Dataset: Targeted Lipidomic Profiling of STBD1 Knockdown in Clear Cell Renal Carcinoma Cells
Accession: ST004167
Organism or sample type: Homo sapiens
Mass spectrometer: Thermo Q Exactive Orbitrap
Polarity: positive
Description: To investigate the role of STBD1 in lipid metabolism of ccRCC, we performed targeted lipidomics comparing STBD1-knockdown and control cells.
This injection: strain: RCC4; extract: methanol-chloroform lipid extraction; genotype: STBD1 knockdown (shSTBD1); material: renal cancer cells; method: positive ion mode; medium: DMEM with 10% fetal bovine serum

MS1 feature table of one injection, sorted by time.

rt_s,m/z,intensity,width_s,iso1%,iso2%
996,966.8475,8.6e5,8,80,28
996,940.8332,8.0e5,11,64,-
996,871.7158,7.4e5,8,45,-
996,907.8476,6.1e5,9,-,-
996,851.7038,4.8e5,6,-,-
996,923.7450,4.1e5,9,39,-
996,940.7197,4.0e5,6,-,-
996,851.8988,3.7e5,6,-,-
996,992.8630,3.3e5,6,87,-
996,576.5069,3.2e5,9,-,-
996,913.6999,2.5e5,6,-,-
996,845.6992,2.5e5,6,-,-
996,1056.8954,2.3e5,11,-,-
996,875.6431,2.2e5,6,-,-
996,949.7463,1.9e5,9,-,-
996,922.8240,1.5e5,13,-,-
996,473.2645,1.4e5,9,-,-
996,452.3944,1.4e5,14,-,-
996,235.2054,1.1e5,33,-,-
996,302.3051,1.1e5,19,-,-
998,575.5034,4.9e5,8,-,-
998,746.6715,4.1e5,5,-,-
998,500.2770,3.4e5,6,-,-
998,297.2425,2.7e5,317,-,-
998,523.6008,1.4e5,46,-,-
998,253.2160,1.3e5,70,-,-
998,554.5876,9.1e4,30,-,-
998,265.2524,8.3e4,16,-,-
998,227.1274,8.1e4,16,-,-
998,644.4948,6.6e4,21,-,-
999,889.7619,5.3e5,5,-,-
999,915.7772,5.1e5,9,78,-
999,858.7907,4.0e5,9,-,-
999,1012.9260,1.9e5,6,85,-
999,558.0768,1.1e5,8,-,-
999,288.9217,8.8e4,8,-,-
1001,971.8832,1.0e5,10,-,-
1003,1722.4671,8.5e5,5,-,-
1003,1011.8354,3.3e5,6,67,-
1003,589.5556,2.9e5,8,41,-
1003,617.5506,2.5e5,6,-,-
1003,1041.0722,1.1e5,16,-,-
1003,600.4687,7.4e4,227,-,-
1004,839.7469,9.0e5,8,58,21
1004,591.5349,8.3e5,8,45,-
1004,565.5195,6.6e5,8,28,-
1004,520.5385,6.5e5,13,68,-
1004,526.2933,5.0e5,8,28,-
1004,791.7487,2.8e5,6,-,-
1004,563.5059,2.6e5,6,-,-
1004,817.7655,2.4e5,6,-,-
1004,885.7319,2.3e5,6,-,-
1004,750.5595,1.9e5,229,-,-
1004,1038.9414,1.8e5,6,78,-
1004,996.8938,1.6e5,8,-,-
1004,1024.9244,1.6e5,6,52,-
1004,776.5593,1.4e5,6,-,-
1004,589.5193,1.3e5,9,-,-
1004,962.8130,1.0e5,10,-,-
1004,963.8533,9.8e4,10,-,-
1004,556.3404,9.3e4,8,-,-
1004,267.1951,8.8e4,10,-,-
1004,269.2473,6.0e4,8,-,-
1006,942.8481,7.6e5,8,68,-
1006,561.5245,5.9e5,8,44,-
1006,865.7645,4.6e5,6,50,-
1006,929.9854,4.3e5,8,-,-
1006,587.5399,2.9e5,6,-,-
1006,522.5977,2.6e5,170,-,-
1006,1032.8958,2.4e5,16,72,-
1006,924.8387,2.0e5,8,-,-
1006,947.8054,1.6e5,6,66,-
1006,499.0177,1.4e5,6,77,-
1006,1014.8856,1.4e5,6,-,-
1006,396.4086,1.1e5,20,-,-
1006,843.7801,9.5e4,6,-,-
1006,483.4087,6.2e4,8,-,-
1006,658.5111,5.0e4,8,-,-
1007,663.4543,5.1e5,254,51,-
1007,886.8221,5.0e5,14,74,-
1007,936.8394,4.8e5,14,90,-
1007,968.8631,3.5e5,13,69,-
1007,294.9516,2.9e5,11,-,-
1007,528.3089,2.4e5,8,-,-
1007,274.2739,2.0e5,202,-,-
1007,391.2844,2.0e5,262,-,-
1007,1040.0707,1.6e5,14,-,-
1007,778.5745,1.4e5,6,-,-
1007,282.2792,1.4e5,267,-,-
1007,512.4165,1.0e5,232,-,-
1007,286.2376,9.5e4,95,-,-
1007,394.3529,7.8e4,96,-,-
1007,627.5354,6.5e4,6,-,-
1009,502.2929,6.8e5,8,33,-
1009,752.5589,4.6e5,8,37,-
1009,941.7931,2.2e5,6,-,-
1009,570.4582,1.6e5,298,-,-
1009,239.1485,9.0e4,25,-,-
1009,237.2209,7.7e4,30,-,-
1009,680.4809,6.5e4,92,-,-
